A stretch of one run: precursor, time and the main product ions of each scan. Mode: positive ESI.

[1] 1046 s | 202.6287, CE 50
• 70.939,11
• 84.081,100
• 86.096,36
• 129.102,14

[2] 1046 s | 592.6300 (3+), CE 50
• 220.986,12
• 228.417,100
• 253.837,13
• 294.020,11
• 361.101,12
• 558.587,12
• 840.485,12
• 1050.872,12
• 1066.002,13

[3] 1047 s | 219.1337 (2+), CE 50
• 56.049,17
• 60.044,50
• 72.081,26
• 74.060,69
• 79.964,11
• 80.456,13
• 84.081,100
• 85.835,10
• 86.096,54
• 94.866,11
• 121.796,10
• 132.102,20
• 148.128,10
• 171.191,11
• 228.423,41
• 232.473,12

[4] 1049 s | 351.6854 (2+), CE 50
• 86.060,76
• 99.981,31
• 102.835,39
• 228.423,100
• 232.620,31
• 283.507,29
• 306.205,30
• 397.700,30
• 423.476,31
• 546.263,38
• 597.937,33
• 614.453,31

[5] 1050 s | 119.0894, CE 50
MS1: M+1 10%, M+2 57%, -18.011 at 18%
• 52.058,36
• 56.049,40
• 72.081,44
• 73.084,100
• 102.992,33

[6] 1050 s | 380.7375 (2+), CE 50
• 84.081,100
• 94.578,36
• 99.854,29
• 148.404,28
• 228.418,94
• 321.986,29
• 483.512,31
• 485.169,34

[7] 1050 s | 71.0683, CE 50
• 40.931,6
• 71.068,100

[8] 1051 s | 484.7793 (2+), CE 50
• 222.289,10
• 228.413,100

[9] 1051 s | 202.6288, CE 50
• 70.603,34
• 84.081,69
• 86.097,100
• 90.416,33
• 109.551,31

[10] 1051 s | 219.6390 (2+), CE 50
• 53.488,3
• 56.050,7
• 60.044,9
• 65.056,4
• 72.081,4
• 74.060,14
• 84.081,100
• 86.096,8
• 88.702,4
• 91.054,4
• 93.811,4
• 119.049,5
• 129.103,8
• 136.076,11
• 165.054,5
• 166.059,4
• 174.655,3
• 182.082,3
• 228.399,6
• 228.430,10
• 330.855,4
• 355.081,4

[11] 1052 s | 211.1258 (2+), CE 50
• 56.049,7
• 57.019,5
• 62.470,6
• 70.065,39
• 72.081,9
• 78.856,6
• 84.081,100
• 86.096,6
• 87.566,5
• 98.060,34
• 126.055,8
• 136.076,13
• 152.785,6
• 228.394,12
• 228.425,40
• 262.423,6
• 280.535,5

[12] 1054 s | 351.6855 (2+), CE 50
• 86.060,35
• 94.887,22
• 110.633,21
• 122.586,25
• 228.397,49
• 228.427,100
• 243.352,22
• 307.022,23
• 331.261,25
• 469.097,27
• 475.083,24

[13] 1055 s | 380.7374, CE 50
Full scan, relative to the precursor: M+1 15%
• 84.081,64
• 168.077,22
• 228.417,100
• 301.914,17

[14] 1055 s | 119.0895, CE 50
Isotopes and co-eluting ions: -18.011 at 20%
• 72.081,35
• 73.084,100
• 73.633,37
• 93.354,39

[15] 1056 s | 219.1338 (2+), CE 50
• 56.050,5
• 60.044,9
• 63.944,3
• 72.081,7
• 74.060,12
• 84.081,100
• 86.096,12
• 91.055,3
• 119.049,4
• 129.102,5
• 136.076,12
• 185.788,4
• 228.415,12

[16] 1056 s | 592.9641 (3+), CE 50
• 159.330,42
• 191.074,35
• 228.367,47
• 228.427,100
• 228.450,58
• 256.335,32
• 311.337,35
• 612.770,39
• 622.157,37
• 642.349,34
• 1134.338,38

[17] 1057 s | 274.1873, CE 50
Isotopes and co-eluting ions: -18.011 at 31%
• 70.065,78
• 72.081,100
• 181.127,44
• 181.899,49

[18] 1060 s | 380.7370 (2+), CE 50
• 84.081,67
• 141.310,47
• 228.414,100
• 286.187,56
• 664.152,50

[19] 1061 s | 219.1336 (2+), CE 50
• 53.435,15
• 56.050,25
• 60.045,50
• 67.267,15
• 67.403,14
• 72.081,32
• 74.060,93
• 84.081,100
• 86.096,84
• 88.263,13
• 106.611,13
• 111.347,13
• 210.437,13
• 226.362,14
• 228.428,17
• 284.958,14

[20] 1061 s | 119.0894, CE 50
• 53.975,30
• 68.984,30
• 73.084,100
• 74.060,38
• 103.054,35

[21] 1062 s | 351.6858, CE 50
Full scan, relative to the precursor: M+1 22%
• 70.065,98
• 211.072,80
• 215.811,100
• 282.895,91

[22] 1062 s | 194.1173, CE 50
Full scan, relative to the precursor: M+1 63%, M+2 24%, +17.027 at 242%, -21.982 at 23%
• 58.065,65
• 66.085,49
• 107.050,65
• 135.044,100
• 177.096,47

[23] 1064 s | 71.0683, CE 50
• 42.877,7
• 71.068,100

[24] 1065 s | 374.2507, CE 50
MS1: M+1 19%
• 70.065,100
• 84.081,52
• 103.976,29
• 283.686,32
• 289.247,34

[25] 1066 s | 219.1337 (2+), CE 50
• 52.147,15
• 56.049,21
• 60.044,76
• 72.081,28
• 74.060,100
• 84.081,47
• 86.097,71
• 88.295,18
• 161.368,15
• 228.420,29

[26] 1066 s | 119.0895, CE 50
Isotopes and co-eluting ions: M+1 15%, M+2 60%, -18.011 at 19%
• 55.252,51
• 61.709,54
• 73.084,100
• 92.014,51
• 101.083,46

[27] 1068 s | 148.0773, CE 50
• 44.049,37
• 57.034,28
• 84.044,100
• 84.081,31
• 85.084,98
• 131.159,31

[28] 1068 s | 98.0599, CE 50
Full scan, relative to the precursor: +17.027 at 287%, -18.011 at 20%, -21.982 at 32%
• 70.065,100
• 98.060,84

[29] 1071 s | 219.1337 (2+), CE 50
• 52.376,13
• 56.049,19
• 60.044,42
• 61.586,12
• 61.609,14
• 72.081,37
• 74.060,100
• 84.081,15
• 86.096,64
• 102.417,12
• 112.943,12
• 132.102,15
• 139.005,14
• 173.129,14
• 228.402,13
• 228.427,31
• 274.718,14

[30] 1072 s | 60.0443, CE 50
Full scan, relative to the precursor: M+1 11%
• 42.034,11
• 42.603,2
• 43.018,39
• 58.387,2
• 60.044,100

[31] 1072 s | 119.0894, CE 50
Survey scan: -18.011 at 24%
• 59.082,37
• 60.447,34
• 62.831,36
• 73.084,100
• 113.079,38

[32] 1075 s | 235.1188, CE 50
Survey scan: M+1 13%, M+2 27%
• 70.065,43
• 81.899,16
• 110.071,100
• 212.938,19
• 235.121,81

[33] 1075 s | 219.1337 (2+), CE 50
• 60.041,15
• 60.044,68
• 62.498,14
• 72.081,52
• 74.060,100
• 77.744,16
• 84.081,28
• 86.096,63
• 106.002,15
• 119.814,18
• 127.198,16
• 212.113,19
• 228.404,35
• 228.433,24
• 257.599,16

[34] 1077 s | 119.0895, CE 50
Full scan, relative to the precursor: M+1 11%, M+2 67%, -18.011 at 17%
• 40.932,63
• 48.008,63
• 72.081,85
• 73.084,100
• 103.054,54

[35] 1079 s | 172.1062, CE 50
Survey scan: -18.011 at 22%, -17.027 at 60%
• 51.061,32
• 51.897,33
• 82.950,37
• 126.101,100

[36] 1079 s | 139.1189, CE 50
• 70.065,45
• 85.054,43
• 92.110,100
• 139.122,53

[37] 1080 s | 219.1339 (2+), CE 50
• 56.049,30
• 60.044,47
• 64.106,16
• 66.945,17
• 70.806,16
• 72.081,51
• 74.060,100
• 79.105,17
• 86.096,72
• 92.582,18
• 118.086,16
• 130.488,15
• 132.102,18
• 159.775,14
• 173.129,20
• 228.408,44
• 228.435,19
• 374.863,17

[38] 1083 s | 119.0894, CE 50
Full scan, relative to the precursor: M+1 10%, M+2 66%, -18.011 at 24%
• 46.263,47
• 56.058,64
• 72.080,49
• 73.084,100
• 73.303,53

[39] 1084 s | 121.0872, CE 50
• 56.049,28
• 74.078,62
• 75.063,16
• 93.070,17
• 103.054,21
• 104.057,49
• 121.084,100

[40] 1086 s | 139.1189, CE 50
• 58.561,44
• 70.065,100
• 73.293,54

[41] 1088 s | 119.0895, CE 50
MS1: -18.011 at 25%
• 40.206,28
• 41.283,27
• 42.287,29
• 45.614,26
• 58.611,27
• 72.081,33
• 73.084,100

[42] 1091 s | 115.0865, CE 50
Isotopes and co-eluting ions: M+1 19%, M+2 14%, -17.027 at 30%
• 70.065,100
• 115.087,11

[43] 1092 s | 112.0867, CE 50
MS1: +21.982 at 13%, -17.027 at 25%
• 84.081,21
• 95.060,100
• 112.087,70

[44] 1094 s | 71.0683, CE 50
• 45.329,5
• 71.068,100

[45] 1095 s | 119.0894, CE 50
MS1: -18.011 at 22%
• 52.912,50
• 72.081,60
• 72.636,44
• 73.084,100
• 75.457,47
• 113.378,41

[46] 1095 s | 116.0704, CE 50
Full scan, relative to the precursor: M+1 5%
• 70.065,100
• 116.070,22

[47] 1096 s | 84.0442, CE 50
• 56.049,100
• 84.044,57

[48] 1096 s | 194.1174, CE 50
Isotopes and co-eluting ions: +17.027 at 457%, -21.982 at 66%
• 59.479,51
• 66.601,42
• 93.078,48
• 99.570,49
• 112.155,44
• 135.044,100
• 148.112,47

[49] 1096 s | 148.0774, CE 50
• 56.049,26
• 61.849,25
• 72.203,23
• 84.044,100
• 85.084,63
• 110.504,23

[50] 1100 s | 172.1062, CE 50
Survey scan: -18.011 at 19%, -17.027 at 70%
• 40.921,38
• 44.557,34
• 49.586,44
• 54.642,33
• 62.161,34
• 74.562,42
• 112.913,33
• 117.828,39
• 126.101,100

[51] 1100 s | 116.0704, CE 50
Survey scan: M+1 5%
• 70.065,100
• 116.071,22

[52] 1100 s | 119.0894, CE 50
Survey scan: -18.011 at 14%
• 54.786,26
• 67.504,27
• 73.084,100
• 77.657,28
• 80.204,26
• 81.148,23
• 103.055,30

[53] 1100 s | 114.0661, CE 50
• 44.049,100
• 68.049,47
• 100.871,33
• 114.067,78

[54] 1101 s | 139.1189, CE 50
• 61.902,48
• 70.065,65
• 92.110,100
• 119.881,50
• 139.123,55

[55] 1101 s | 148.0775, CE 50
• 84.044,100
• 84.081,28
• 85.084,54
• 103.096,26

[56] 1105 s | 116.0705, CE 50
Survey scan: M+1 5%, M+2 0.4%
• 70.065,100
• 116.070,23

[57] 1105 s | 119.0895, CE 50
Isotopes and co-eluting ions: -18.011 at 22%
• 49.832,33
• 73.084,100
• 85.282,35
• 94.488,34

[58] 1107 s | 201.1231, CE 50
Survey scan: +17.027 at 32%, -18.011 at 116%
• 46.689,97
• 77.696,99
• 86.450,88
• 103.205,94
• 105.915,100
• 158.060,89

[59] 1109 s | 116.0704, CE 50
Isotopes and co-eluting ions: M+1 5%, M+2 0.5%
• 70.065,100
• 116.071,23

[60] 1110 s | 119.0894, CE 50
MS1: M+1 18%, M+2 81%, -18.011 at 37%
• 56.049,46
• 73.084,100
• 99.111,41
• 108.705,42

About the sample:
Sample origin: Escherichia coli
Acquired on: Thermo Orbitrap Exploris 240
Time: 4 h
Material: culture supernatant
Dose: 4x MIC
Strain: clinical isolate
Study: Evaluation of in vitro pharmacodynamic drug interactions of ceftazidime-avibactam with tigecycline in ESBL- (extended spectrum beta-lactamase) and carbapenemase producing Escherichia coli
